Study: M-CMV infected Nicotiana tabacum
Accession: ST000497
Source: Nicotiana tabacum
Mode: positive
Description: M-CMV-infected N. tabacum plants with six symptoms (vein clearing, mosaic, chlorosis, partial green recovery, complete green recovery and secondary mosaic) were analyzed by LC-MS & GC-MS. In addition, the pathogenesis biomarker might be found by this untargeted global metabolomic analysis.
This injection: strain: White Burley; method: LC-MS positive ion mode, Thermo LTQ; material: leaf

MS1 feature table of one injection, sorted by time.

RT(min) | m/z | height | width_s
0.02 | 154.9 | 4.7e5 | 2
0.02 | 136.9 | 2.8e5 | 2
0.02 | 151.0 | 1.9e5 | 2
0.02 | 182.8 | 1.5e5 | 2
0.02 | 165.0 | 1.2e5 | 2
0.52 | 234.0 | 1.2e5 | 2
0.53 | 138.2 | 7.0e5 | 2
0.54 | 183.0 | 8.2e4 | 6
0.55 | 234.7 | 9.6e5 | 5
0.55 | 120.9 | 8.5e5 | 5
0.55 | 232.8 | 2.7e5 | 5
0.55 | 180.1 | 2.7e5 | 5
0.55 | 246.9 | 1.1e5 | 6
0.56 | 122.9 | 6.1e6 | 5
0.56 | 166.7 | 5.9e6 | 5
0.56 | 138.8 | 5.3e6 | 5
0.56 | 150.9 | 3.0e6 | 5
0.56 | 136.8 | 1.7e6 | 5
0.56 | 194.7 | 8.7e5 | 5
0.56 | 164.8 | 7.8e5 | 5
0.56 | 152.1 | 7.6e5 | 5
0.56 | 105.0 | 6.9e5 | 5
0.56 | 148.9 | 5.9e5 | 6
0.56 | 119.0 | 2.9e5 | 6
0.56 | 134.9 | 2.3e5 | 5
0.56 | 120.2 | 1.3e5 | 4
0.56 | 361.7 | 7.8e4 | 2
0.56 | 192.9 | 7.8e4 | 5
0.56 | 134.2 | 7.7e4 | 4
0.56 | 212.1 | 7.2e4 | 3
0.57 | 146.2 | 1.7e6 | 5
0.57 | 180.8 | 1.0e6 | 5
0.57 | 183.9 | 2.5e5 | 5
0.57 | 220.9 | 2.4e5 | 5
0.57 | 262.7 | 1.6e5 | 5
0.57 | 212.7 | 1.4e5 | 3
0.57 | 142.9 | 1.1e5 | 6
0.57 | 459.0 | 9.7e4 | 6
0.57 | 248.1 | 9.3e4 | 5
0.57 | 264.7 | 8.2e4 | 6
